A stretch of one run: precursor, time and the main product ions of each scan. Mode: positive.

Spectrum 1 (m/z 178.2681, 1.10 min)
# Peak m/z,intensity
121.990,97
135.147,90
158.925,999
159.959,275
160.959,66
165.084,60

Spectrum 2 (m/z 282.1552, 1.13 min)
# Peak m/z,intensity
135.081,137
149.150,181
153.043,144
163.064,149
180.013,999
182.008,148
205.155,167
245.151,318
247.239,798
249.054,147
262.031,298
263.172,665
263.952,175
265.185,587

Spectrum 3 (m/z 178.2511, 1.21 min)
# Peak m/z,intensity
157.981,200
158.867,999
160.025,52

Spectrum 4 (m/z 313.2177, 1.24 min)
# Peak m/z,intensity
123.088,496
137.083,259
149.075,476
186.170,423
191.047,204
219.080,221
237.155,404
266.333,233
271.064,202
293.109,521
293.271,245
294.124,296
295.041,999
296.160,624

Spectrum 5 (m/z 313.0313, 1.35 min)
# Peak m/z,intensity
123.132,807
135.103,523
139.075,529
225.153,568
257.245,519
266.093,674
275.134,451
276.992,778
279.120,445
281.855,627
293.008,920
294.045,903
295.076,999
296.312,506

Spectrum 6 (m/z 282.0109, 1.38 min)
# Peak m/z,intensity
111.081,113
121.096,131
135.064,265
149.084,114
152.965,136
180.027,999
205.030,159
245.182,189
247.227,921
249.006,367
262.045,198
263.122,503
264.249,115
265.165,537

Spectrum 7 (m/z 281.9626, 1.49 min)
# Peak m/z,intensity
125.069,139
135.110,216
149.054,187
163.138,176
177.060,161
180.041,999
180.941,145
205.132,216
245.156,199
247.201,981
249.021,455
262.097,191
263.160,664
265.202,814

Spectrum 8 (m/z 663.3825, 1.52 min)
# Peak m/z,intensity
334.084,62
495.208,268
496.210,161
529.927,65
551.258,875
552.241,270
601.979,105
606.656,56
607.274,999
607.490,71
608.305,297
626.003,125
626.676,73
628.000,74

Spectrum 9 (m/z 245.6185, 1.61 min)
# Peak m/z,intensity
120.069,999
124.924,76
133.019,94
175.073,48
182.115,49
198.022,62
200.229,56
203.803,53
217.054,440
226.885,251
227.973,74
228.973,240
235.865,49
243.764,49

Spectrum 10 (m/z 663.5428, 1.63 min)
# Peak m/z,intensity
465.147,33
495.192,213
496.227,100
497.177,61
549.162,40
551.284,818
552.237,396
552.471,37
604.752,33
607.324,999
608.286,186
623.899,45
625.947,85
628.352,39

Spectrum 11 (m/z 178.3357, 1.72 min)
# Peak m/z,intensity
150.133,116
157.963,72
158.915,999
159.950,57

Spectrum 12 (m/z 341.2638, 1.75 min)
# Peak m/z,intensity
137.019,376
149.095,717
281.081,390
282.321,999
304.099,607
308.962,406
312.188,896
314.109,393
321.116,420
322.185,689
323.021,877
324.301,706
325.022,824
326.212,409

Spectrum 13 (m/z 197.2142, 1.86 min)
# Peak m/z,intensity
120.990,413
137.011,999
146.990,54
151.034,282
155.892,63
156.958,57
158.960,141
171.894,95
172.958,79
174.866,257
177.175,482
178.089,91
194.834,188

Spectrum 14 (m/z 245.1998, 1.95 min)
# Peak m/z,intensity
103.113,194
120.067,999
131.077,155
160.963,177
164.928,131
171.219,145
172.084,133
172.960,126
198.971,151
211.994,409
217.075,896
225.114,146
226.954,155
228.961,131

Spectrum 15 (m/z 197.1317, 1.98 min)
# Peak m/z,intensity
116.958,119
117.156,109
135.075,968
137.057,640
153.990,108
154.981,139
156.896,53
167.052,57
169.021,57
175.921,33
177.123,999
178.091,385
178.966,298

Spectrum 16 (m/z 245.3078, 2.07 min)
# Peak m/z,intensity
119.058,115
120.074,999
161.096,141
185.205,141
186.995,98
200.949,84
203.160,97
211.060,89
212.050,933
215.019,114
217.072,841
225.084,366
226.209,98
227.090,145

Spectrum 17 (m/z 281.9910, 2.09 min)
# Peak m/z,intensity
121.043,203
135.071,196
149.133,183
180.032,999
181.027,327
205.130,204
219.964,186
221.918,208
245.131,445
247.222,813
249.010,224
262.147,194
263.190,666
265.176,673

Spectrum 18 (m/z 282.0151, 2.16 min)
# Peak m/z,intensity
121.130,116
135.070,193
163.170,105
180.000,999
181.984,137
205.033,165
245.124,187
247.215,666
248.143,156
249.005,206
261.986,100
263.125,495
264.164,127
265.200,404

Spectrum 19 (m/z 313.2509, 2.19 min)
# Peak m/z,intensity
123.093,486
137.073,804
199.108,505
237.229,475
248.842,574
251.804,509
253.178,575
253.967,604
257.023,468
257.290,999
277.132,885
293.327,568
293.911,554
296.189,599

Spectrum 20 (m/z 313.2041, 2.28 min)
# Peak m/z,intensity
109.055,867
111.124,367
123.070,592
187.084,422
201.062,366
221.115,417
251.053,367
254.031,702
257.212,850
293.109,999
294.098,689
295.049,424
296.769,407
299.334,382

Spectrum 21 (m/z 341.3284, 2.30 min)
# Peak m/z,intensity
123.144,342
263.075,377
269.123,338
280.936,450
281.091,332
282.212,950
285.265,765
297.883,316
309.138,266
312.141,261
322.252,999
323.009,592
324.159,717
339.135,363

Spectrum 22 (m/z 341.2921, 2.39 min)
# Peak m/z,intensity
227.095,497
245.117,488
263.054,636
271.006,565
280.882,700
282.331,806
294.822,551
304.217,741
305.960,618
307.084,513
322.121,661
322.994,999
323.289,531
325.043,850

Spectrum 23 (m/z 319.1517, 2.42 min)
# Peak m/z,intensity
205.062,97
230.965,257
247.095,149
255.064,97
257.062,116
283.061,559
284.083,244
290.067,159
299.136,278
299.327,107
300.025,160
300.375,93
301.045,999
302.082,269

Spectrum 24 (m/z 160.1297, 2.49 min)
# Peak m/z,intensity
100.113,50
106.928,149
114.972,635
124.990,121
131.053,90
141.015,90
141.898,999

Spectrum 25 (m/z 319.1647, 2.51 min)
# Peak m/z,intensity
216.896,81
231.020,261
265.080,79
267.007,155
271.073,86
277.087,93
283.118,587
287.986,80
290.018,92
299.042,566
299.326,142
300.054,212
301.096,999
302.086,88

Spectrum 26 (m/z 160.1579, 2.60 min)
# Peak m/z,intensity
122.958,66
141.003,48
141.845,999

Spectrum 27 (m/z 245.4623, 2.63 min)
# Peak m/z,intensity
120.040,768
161.000,61
173.022,142
184.959,120
185.991,58
199.058,64
200.053,50
203.908,82
217.078,999
225.941,81
227.056,342
228.043,127
229.055,117
229.216,92

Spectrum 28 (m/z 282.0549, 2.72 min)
# Peak m/z,intensity
135.044,165
149.069,163
163.133,267
179.998,999
182.053,219
191.106,203
205.038,175
221.102,161
245.166,314
247.178,848
249.044,335
262.079,166
263.189,659
265.162,945

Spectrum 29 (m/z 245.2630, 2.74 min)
# Peak m/z,intensity
103.022,112
120.091,547
181.039,129
183.023,123
185.062,142
187.105,120
190.116,166
202.053,153
203.090,339
215.179,181
217.086,999
225.017,270
226.991,281
235.978,138

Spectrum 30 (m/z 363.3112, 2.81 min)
# Peak m/z,intensity
268.054,207
272.241,169
284.871,322
285.040,315
298.781,260
300.991,322
303.055,349
316.054,283
317.099,378
325.989,332
327.022,190
343.843,241
345.069,999
346.103,516

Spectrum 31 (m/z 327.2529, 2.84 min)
# Peak m/z,intensity
171.077,167
185.080,118
203.077,123
213.091,576
214.113,82
231.081,397
249.067,801
250.092,146
273.114,296
291.084,711
292.121,61
308.090,60
309.057,999
310.084,173

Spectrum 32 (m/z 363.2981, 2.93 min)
# Peak m/z,intensity
165.022,181
257.897,175
285.099,385
291.080,198
303.045,999
318.993,171
326.040,480
330.053,174
332.366,169
332.968,198
343.321,368
344.964,906
345.130,524
351.834,220

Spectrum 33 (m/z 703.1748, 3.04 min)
# Peak m/z,intensity
363.119,999
364.038,141
546.616,150
641.598,130
642.141,130
664.756,151
665.779,291
666.605,232
667.005,512
667.925,140
668.255,117
668.431,134
683.087,180
684.699,115

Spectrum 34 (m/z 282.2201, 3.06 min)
# Peak m/z,intensity
147.026,235
149.056,170
165.032,182
180.032,778
181.004,161
188.009,166
192.988,170
205.082,322
247.217,999
248.216,205
249.020,230
262.009,215
263.128,650
265.137,983

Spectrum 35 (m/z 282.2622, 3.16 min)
# Peak m/z,intensity
121.103,222
147.019,164
149.104,195
163.128,226
179.989,486
205.117,298
244.180,220
244.974,161
245.243,210
247.200,999
248.113,201
248.936,177
263.105,575
265.167,701

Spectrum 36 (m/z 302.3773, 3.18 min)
# Peak m/z,intensity
137.096,62
166.054,320
167.164,42
206.104,41
217.032,32
265.043,50
266.092,51
283.062,309
284.061,94
285.049,999

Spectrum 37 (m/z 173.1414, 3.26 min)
# Peak m/z,intensity
127.020,210
140.834,270
148.897,422
153.021,999

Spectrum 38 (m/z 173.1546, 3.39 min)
# Peak m/z,intensity
109.049,476
111.018,49
114.894,556
126.865,397
130.927,738
131.129,999
131.886,43
137.085,295
141.021,565
148.949,634
153.031,389
154.925,361
156.080,129

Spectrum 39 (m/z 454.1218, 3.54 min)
# Peak m/z,intensity
261.986,265
271.940,235
289.933,463
299.921,388
301.962,546
317.950,487
329.994,775
330.971,351
347.971,253
374.037,399
410.034,236
411.953,999
425.967,269
428.229,205

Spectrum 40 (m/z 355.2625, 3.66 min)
# Peak m/z,intensity
137.057,108
175.050,172
201.054,123
217.058,213
219.067,116
229.029,438
231.032,155
247.020,592
248.018,108
259.038,484
277.019,398
295.061,184
337.055,999
338.060,113

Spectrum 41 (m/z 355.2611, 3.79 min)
# Peak m/z,intensity
175.090,245
201.015,202
205.020,170
213.041,155
217.074,255
219.070,140
229.034,397
231.093,154
247.001,731
259.016,562
277.062,698
295.078,309
335.051,199
337.052,999

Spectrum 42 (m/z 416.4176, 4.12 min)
# Peak m/z,intensity
121.051,185
213.026,76
231.073,100
243.105,150
261.022,226
279.076,83
321.069,440
322.090,95
339.119,290
380.042,154
380.308,114
381.066,999
382.063,112
399.060,217

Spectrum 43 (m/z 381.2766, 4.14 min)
# Peak m/z,intensity
197.067,111
201.068,99
213.053,200
215.079,245
225.024,114
231.028,137
233.030,103
243.049,350
261.027,525
279.074,193
299.015,103
303.014,119
321.068,999
363.091,191

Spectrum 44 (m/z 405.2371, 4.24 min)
# Peak m/z,intensity
223.022,41
244.209,52
272.022,62
285.026,74
329.084,70
340.023,49
345.068,999
346.074,203
357.057,93
367.402,101
386.774,66
387.084,217
388.023,98
398.897,63

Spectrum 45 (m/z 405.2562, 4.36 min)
# Peak m/z,intensity
288.090,196
291.022,196
315.005,190
344.129,163
345.083,801
346.094,316
348.209,194
363.022,229
375.222,313
385.136,245
385.921,309
387.118,999
388.134,603
389.098,231

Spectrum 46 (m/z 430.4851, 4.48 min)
# Peak m/z,intensity
143.037,204
206.171,201
207.093,375
219.065,331
234.051,675
267.158,686
359.188,171
394.232,248
398.212,999
399.254,189
412.288,860
413.227,347
414.175,372
415.310,446

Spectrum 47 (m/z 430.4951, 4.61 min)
# Peak m/z,intensity
394.239,33
395.003,345
396.042,86
412.274,999
413.276,332
414.229,43

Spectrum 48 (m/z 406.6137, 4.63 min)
# Peak m/z,intensity
284.986,278
286.071,122
302.994,92
315.095,75
343.928,84
345.049,999
346.061,144
347.103,151
386.120,72
386.826,68
387.111,92
388.041,107
388.267,60
388.971,158

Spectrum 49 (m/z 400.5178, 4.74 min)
# Peak m/z,intensity
169.101,171
171.007,171
173.059,204
184.998,134
187.065,138
197.055,448
199.098,167
215.071,456
217.035,140
227.061,289
245.056,799
305.043,999
323.074,194
365.092,584

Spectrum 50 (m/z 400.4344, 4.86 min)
# Peak m/z,intensity
169.095,221
185.024,254
187.108,126
197.058,263
199.093,176
203.068,110
215.030,545
227.077,353
245.029,596
263.068,130
305.063,999
306.089,113
323.067,243
365.076,502

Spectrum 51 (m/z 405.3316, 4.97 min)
# Peak m/z,intensity
285.020,119
304.113,77
315.975,75
334.296,88
345.019,999
345.983,149
359.157,79
361.948,97
369.051,178
384.943,89
385.179,83
386.161,135
387.082,225
388.080,214

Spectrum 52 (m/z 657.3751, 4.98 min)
# Peak m/z,intensity
289.085,35
291.102,38
347.121,34
352.093,37
389.095,307
390.099,93
486.085,92
487.103,39
504.039,74
621.098,127
622.099,112
639.118,999
640.116,292

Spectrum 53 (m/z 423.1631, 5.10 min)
# Peak m/z,intensity
189.038,159
213.029,203
215.062,185
217.074,88
225.037,71
231.044,80
243.056,255
244.128,91
261.070,301
273.084,203
303.061,999
304.034,113
321.120,70
363.053,165

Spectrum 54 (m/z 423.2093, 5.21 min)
# Peak m/z,intensity
189.117,84
197.090,162
213.100,176
215.078,191
231.074,95
243.038,379
255.064,123
261.053,239
273.058,223
303.052,999
315.041,83
321.094,108
363.058,480
375.039,140

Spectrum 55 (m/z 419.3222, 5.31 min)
# Peak m/z,intensity
164.959,587
167.999,278
298.991,795
344.084,446
359.065,642
366.209,777
371.085,555
377.366,272
377.991,276
389.053,431
390.115,285
401.103,999
401.964,336
405.272,389

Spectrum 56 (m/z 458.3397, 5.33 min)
# Peak m/z,intensity
200.955,81
213.091,125
243.053,117
261.086,113
303.022,85
321.103,340
322.056,64
363.119,77
379.927,59
380.276,95
380.901,147
381.126,63
423.045,999
424.067,125

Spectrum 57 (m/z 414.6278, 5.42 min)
# Peak m/z,intensity
143.053,92
144.933,100
148.022,150
169.052,226
183.185,160
206.085,105
343.256,602
379.116,332
380.210,117
396.254,999
396.998,93
397.207,130
398.250,293
399.268,402

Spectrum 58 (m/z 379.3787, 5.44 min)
# Peak m/z,intensity
175.103,151
212.963,92
229.062,368
231.070,119
240.962,152
246.969,257
259.028,215
265.711,102
277.005,270
319.046,405
337.066,180
342.043,184
360.098,999
361.120,412

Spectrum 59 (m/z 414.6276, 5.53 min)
# Peak m/z,intensity
145.084,209
157.091,102
229.091,95
263.126,82
337.032,140
338.038,94
343.194,745
344.232,144
379.101,999
380.019,192
396.211,829
397.244,316
398.298,171
399.297,281

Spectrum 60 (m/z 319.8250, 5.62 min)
# Peak m/z,intensity
187.064,34
217.048,80
231.050,170
249.082,46
255.152,45
257.119,73
265.097,102
267.036,117
283.107,722
284.129,159
301.075,999
302.079,190

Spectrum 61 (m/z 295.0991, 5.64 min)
# Peak m/z,intensity
145.084,103
149.059,95
162.928,206
186.991,200
195.177,181
215.043,166
231.161,100
233.059,93
235.249,112
236.240,103
239.199,168
257.069,289
275.097,999
277.209,143

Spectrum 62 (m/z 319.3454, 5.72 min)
# Peak m/z,intensity
187.026,41
217.054,77
231.038,168
232.051,39
233.030,32
248.986,38
255.105,71
257.165,56
265.089,85
267.048,65
283.068,662
284.040,134
301.079,999
302.121,167

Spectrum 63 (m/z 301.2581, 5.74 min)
# Peak m/z,intensity
187.043,31
189.015,32
215.051,66
217.017,146
227.087,40
233.046,35
241.030,31
255.093,78
257.115,56
265.105,167
266.142,32
281.083,36
283.086,999
284.100,207

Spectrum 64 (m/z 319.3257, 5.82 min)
# Peak m/z,intensity
203.006,39
217.028,83
231.034,171
232.042,38
249.009,40
255.107,51
257.129,65
265.095,98
267.044,86
283.092,686
284.107,131
299.162,53
301.073,999
302.108,178

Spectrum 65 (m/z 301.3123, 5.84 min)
# Peak m/z,intensity
187.050,59
189.009,43
215.069,79
217.022,150
226.988,36
231.042,36
241.087,37
245.004,34
255.069,114
257.125,50
265.081,203
281.100,33
283.083,999
284.130,108

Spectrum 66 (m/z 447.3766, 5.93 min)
# Peak m/z,intensity
245.056,177
267.066,117
327.069,705
328.073,153
387.094,999
388.102,214

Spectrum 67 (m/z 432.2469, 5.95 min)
# Peak m/z,intensity
157.127,191
165.130,175
209.043,231
251.103,653
252.162,143
269.025,356
384.186,158
400.308,182
412.288,701
413.072,483
414.309,299
415.123,139
421.240,162
430.278,999

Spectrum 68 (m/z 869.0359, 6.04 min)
# Peak m/z,intensity
380.273,44
398.318,650
399.335,191
560.355,78
561.321,39
706.442,999
707.389,441
708.421,78
722.395,875
723.400,420
724.419,161

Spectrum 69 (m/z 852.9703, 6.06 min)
# Peak m/z,intensity
398.338,274
399.292,85
560.351,38
706.470,999
707.404,530
708.404,116

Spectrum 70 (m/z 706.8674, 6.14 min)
# Peak m/z,intensity
380.314,78
398.298,521
399.330,115
560.342,999
561.375,403
562.329,105

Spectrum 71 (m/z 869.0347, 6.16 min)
# Peak m/z,intensity
398.301,231
399.356,74
560.335,61
706.427,999
707.401,390
708.414,77
722.398,967
723.403,442
724.414,110

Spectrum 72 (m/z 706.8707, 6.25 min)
# Peak m/z,intensity
380.324,41
398.306,361
399.342,99
560.362,999
561.333,363
562.324,60

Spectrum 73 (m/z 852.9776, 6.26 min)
# Peak m/z,intensity
380.280,37
398.342,208
399.353,59
706.407,999
707.389,464
708.477,108
850.455,63

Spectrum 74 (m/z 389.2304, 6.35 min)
# Peak m/z,intensity
225.065,393
241.084,140
269.086,456
287.048,977
288.029,134
309.007,139
329.092,999
331.106,255
339.834,157
369.088,542
370.167,323
371.072,357
372.052,173
372.959,119

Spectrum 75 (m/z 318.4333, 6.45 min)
# Peak m/z,intensity
245.027,45
255.107,52
259.115,42
277.106,39
281.057,80
282.115,32
283.087,143
299.084,999
300.095,202
301.107,177

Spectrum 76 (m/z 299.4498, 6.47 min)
# Peak m/z,intensity
186.998,67
204.993,42
214.990,47
218.989,148
227.049,67
243.072,323
244.048,67
253.022,80
255.122,107
257.030,39
263.037,47
271.092,55
281.061,999
282.066,142

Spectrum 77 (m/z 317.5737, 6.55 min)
# Peak m/z,intensity
187.054,52
203.036,52
205.057,77
231.020,601
232.026,87
249.049,266
255.099,59
257.007,48
267.015,679
268.033,101
273.093,87
281.094,115
299.068,999
300.077,190

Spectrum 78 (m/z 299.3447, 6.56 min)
# Peak m/z,intensity
187.041,309
188.057,91
215.020,219
230.994,895
232.037,65
239.047,140
241.056,67
243.071,68
253.044,157
255.032,118
257.013,65
263.040,131
281.069,999
282.059,140

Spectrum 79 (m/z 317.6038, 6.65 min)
# Peak m/z,intensity
187.038,110
231.021,650
232.023,71
249.036,208
255.112,140
257.061,144
267.034,669
268.045,73
272.988,115
281.040,145
283.108,344
299.063,999
300.088,143
301.089,470

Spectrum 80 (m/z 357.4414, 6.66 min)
# Peak m/z,intensity
181.056,82
228.991,37
250.971,75
269.002,999
269.901,197
270.044,45
276.209,33
295.116,49
297.109,90
311.022,125
313.058,187
321.058,41
324.084,49
339.024,243

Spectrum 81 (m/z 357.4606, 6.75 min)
# Peak m/z,intensity
208.990,135
244.980,309
269.020,293
299.107,152
300.149,189
315.121,151
321.026,254
333.013,150
338.058,190
338.234,118
339.145,999
340.092,230
341.016,160
347.054,196

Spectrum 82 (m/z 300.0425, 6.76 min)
# Peak m/z,intensity
187.025,202
215.036,180
217.073,133
231.000,318
243.005,136
253.056,112
255.077,152
257.049,183
263.093,116
265.101,127
271.077,89
281.071,999
282.059,193
283.081,647

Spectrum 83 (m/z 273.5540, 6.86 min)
# Peak m/z,intensity
164.999,499
166.018,32
227.057,79
229.093,195
231.043,38
237.059,83
255.055,999
256.061,150

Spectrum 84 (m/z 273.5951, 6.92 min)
# Peak m/z,intensity
164.972,406
166.009,43
193.023,51
227.061,111
229.088,228
231.073,50
237.087,67
255.062,999
256.030,84

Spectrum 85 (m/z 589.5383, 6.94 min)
# Peak m/z,intensity
181.123,100
209.100,185
210.117,32
268.116,97
293.275,34
294.116,62
321.194,31
322.125,999
323.135,183
381.197,201
393.167,770
394.130,141
571.226,43

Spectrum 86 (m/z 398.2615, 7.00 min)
# Peak m/z,intensity
133.116,131
143.073,174
150.097,150
157.041,442
159.094,196
171.103,195
185.103,131
197.064,159
253.065,280
327.275,647
328.326,167
382.243,222
383.268,389
396.317,999

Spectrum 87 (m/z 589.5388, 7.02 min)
# Peak m/z,intensity
181.099,92
209.076,216
268.107,106
294.059,76
295.121,55
322.125,999
323.028,149
380.803,43
381.198,153
382.190,69
392.801,64
393.158,687
394.160,77
571.215,46

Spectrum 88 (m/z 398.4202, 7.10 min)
# Peak m/z,intensity
131.095,370
155.100,653
157.069,582
159.128,460
171.061,270
197.032,347
204.133,365
253.103,999
326.224,551
327.200,735
380.373,385
382.354,921
383.272,691
396.325,472

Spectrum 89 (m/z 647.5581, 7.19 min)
# Peak m/z,intensity
500.305,60
557.292,253
558.350,81
575.356,81
585.277,167
601.332,134
602.330,60
603.292,999
604.241,328
605.325,72
611.278,79
619.339,133
629.312,673
630.262,184

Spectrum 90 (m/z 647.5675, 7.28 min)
# Peak m/z,intensity
500.362,63
557.301,255
558.299,105
585.272,154
586.256,71
601.327,147
603.254,999
604.254,233
611.357,97
619.345,90
620.340,68
629.287,799
630.228,167
631.299,95

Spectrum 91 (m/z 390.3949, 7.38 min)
# Peak m/z,intensity
140.019,390
144.057,500
184.054,174
187.999,999
203.162,208
229.081,199
304.144,518
328.106,384
332.082,230
344.146,203
354.159,646
360.137,301
372.154,769
373.179,175

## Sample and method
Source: Fungi
Acquired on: amaZon X
Preparation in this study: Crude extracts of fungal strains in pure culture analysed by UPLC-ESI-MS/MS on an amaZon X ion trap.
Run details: setting: root endosphere isolate; method: UPLC-ESI-MS/MS, amaZon X; material: crude extract of pure fungal culture
Dataset: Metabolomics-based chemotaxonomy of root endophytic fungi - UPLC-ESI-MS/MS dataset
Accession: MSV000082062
